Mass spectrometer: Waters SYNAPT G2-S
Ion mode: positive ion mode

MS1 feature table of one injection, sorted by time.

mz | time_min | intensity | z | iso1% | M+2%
417.028 | 16.54 | 5.1e2 | - | - | -
181.083 | 16.54 | 4.8e2 | - | - | -
314.164 | 16.54 | 4.7e2 | - | - | -
790.575 | 16.54 | 4.1e2 | - | - | -
372.059 | 16.54 | 4.0e2 | - | - | -
238.104 | 16.56 | 5.1e2 | - | - | -
400.170 | 16.56 | 4.0e2 | - | - | -
240.229 | 16.58 | 9.8e2 | - | - | -
253.224 | 16.58 | 7.2e2 | - | - | -
388.076 | 16.58 | 5.1e2 | - | - | -
845.681 | 16.58 | 5.0e2 | - | - | -
577.117 | 16.58 | 4.8e2 | - | - | -
348.087 | 16.60 | 9.2e2 | - | - | -
326.961 | 16.60 | 8.4e2 | - | - | -
124.085 | 16.60 | 8.2e2 | - | - | -
430.154 | 16.60 | 7.5e2 | - | - | -
421.142 | 16.60 | 6.0e2 | - | - | -
312.358 | 16.60 | 5.3e2 | - | - | -
788.883 | 16.60 | 4.8e2 | - | - | -
615.171 | 16.60 | 4.3e2 | - | - | -
419.118 | 16.61 | 8.0e2 | - | - | -
324.079 | 16.61 | 5.5e2 | - | - | -
303.101 | 16.61 | 4.8e2 | - | - | -
324.981 | 16.61 | 4.0e2 | - | - | -
135.078 | 16.63 | 1.1e3 | - | - | -
782.136 | 16.63 | 6.5e2 | - | - | -
306.043 | 16.63 | 6.2e2 | - | - | -
265.021 | 16.63 | 5.8e2 | - | - | -
486.112 | 16.63 | 5.4e2 | - | - | -
232.065 | 16.63 | 5.4e2 | - | - | -
389.109 | 16.63 | 5.2e2 | - | - | -
256.114 | 16.63 | 5.0e2 | - | - | -
150.025 | 16.63 | 4.9e2 | - | - | -
277.068 | 16.63 | 4.8e2 | - | - | -
529.508 | 16.63 | 4.3e2 | - | - | -
378.189 | 16.65 | 7.2e2 | - | - | -
416.107 | 16.65 | 6.8e2 | - | - | -
373.120 | 16.65 | 5.6e2 | - | - | -
347.069 | 16.65 | 5.5e2 | - | - | -
440.170 | 16.65 | 5.2e2 | - | - | -
474.456 | 16.65 | 5.0e2 | - | - | -
372.101 | 16.65 | 4.8e2 | - | - | -
339.119 | 16.65 | 4.6e2 | - | - | -
318.094 | 16.65 | 4.3e2 | - | - | -
371.096 | 16.65 | 4.0e2 | - | - | -
352.210 | 16.66 | 5.4e2 | - | - | -
371.113 | 16.66 | 5.3e2 | - | - | -
332.303 | 16.66 | 5.1e2 | - | - | -
230.136 | 16.66 | 5.1e2 | - | - | -
292.117 | 16.66 | 4.6e2 | - | - | -
200.089 | 16.66 | 3.9e2 | - | - | -
776.563 | 16.69 | 4.8e2 | - | - | -
210.155 | 16.69 | 4.4e2 | - | - | -
276.103 | 16.73 | 6.8e2 | - | - | -
249.119 | 16.73 | 4.4e2 | - | - | -
183.082 | 16.73 | 4.0e2 | - | - | -
837.230 | 16.74 | 9.4e2 | - | - | -
332.110 | 16.74 | 5.6e2 | - | - | -
817.654 | 16.74 | 5.5e2 | - | - | -
167.068 | 16.74 | 4.7e2 | - | - | -
516.537 | 16.76 | 9.6e2 | - | - | -
178.131 | 16.76 | 9.5e2 | - | - | -
198.110 | 16.76 | 6.0e2 | - | - | -
286.070 | 16.76 | 5.9e2 | - | - | -
437.197 | 16.76 | 5.1e2 | - | - | -
482.397 | 16.76 | 4.2e2 | - | - | -
345.084 | 16.78 | 7.8e2 | - | - | -
176.105 | 16.78 | 4.3e2 | - | - | -
317.104 | 16.80 | 5.9e2 | - | - | -
500.475 | 16.80 | 5.6e2 | - | - | -
190.141 | 16.80 | 4.6e2 | - | - | -
181.104 | 16.80 | 4.4e2 | - | - | -
311.167 | 16.80 | 4.4e2 | - | - | -
408.356 | 16.80 | 4.0e2 | - | - | -
732.537 | 16.80 | 4.0e2 | - | - | -
577.362 | 16.81 | 4.1e2 | - | - | -
184.094 | 16.81 | 4.0e2 | - | - | -
351.150 | 16.83 | 7.8e2 | - | - | -
658.500 | 16.83 | 6.4e2 | - | - | -
447.131 | 16.83 | 5.2e2 | - | - | -
764.628 | 16.83 | 4.4e2 | - | - | -
690.189 | 16.83 | 4.1e2 | - | - | -
231.028 | 16.83 | 4.1e2 | - | - | -
800.229 | 16.85 | 4.9e2 | - | - | -
379.133 | 16.85 | 4.6e2 | - | - | -
307.039 | 16.85 | 4.5e2 | - | - | -
360.335 | 16.86 | 4.7e2 | - | - | -
385.202 | 16.86 | 4.1e2 | - | - | -
306.056 | 16.88 | 4.4e2 | - | - | -
210.050 | 16.88 | 4.2e2 | - | - | -
230.136 | 16.88 | 4.0e2 | - | - | -
474.130 | 16.90 | 7.4e2 | - | - | -
417.105 | 16.90 | 7.4e2 | - | - | -
387.080 | 16.90 | 5.3e2 | - | - | -
308.182 | 16.90 | 4.3e2 | - | - | -
263.096 | 16.90 | 4.2e2 | - | - | -
416.030 | 16.92 | 6.5e2 | - | - | -
199.177 | 16.92 | 5.1e2 | - | - | -
615.170 | 16.92 | 4.7e2 | - | - | -
285.212 | 16.92 | 4.1e2 | - | - | -
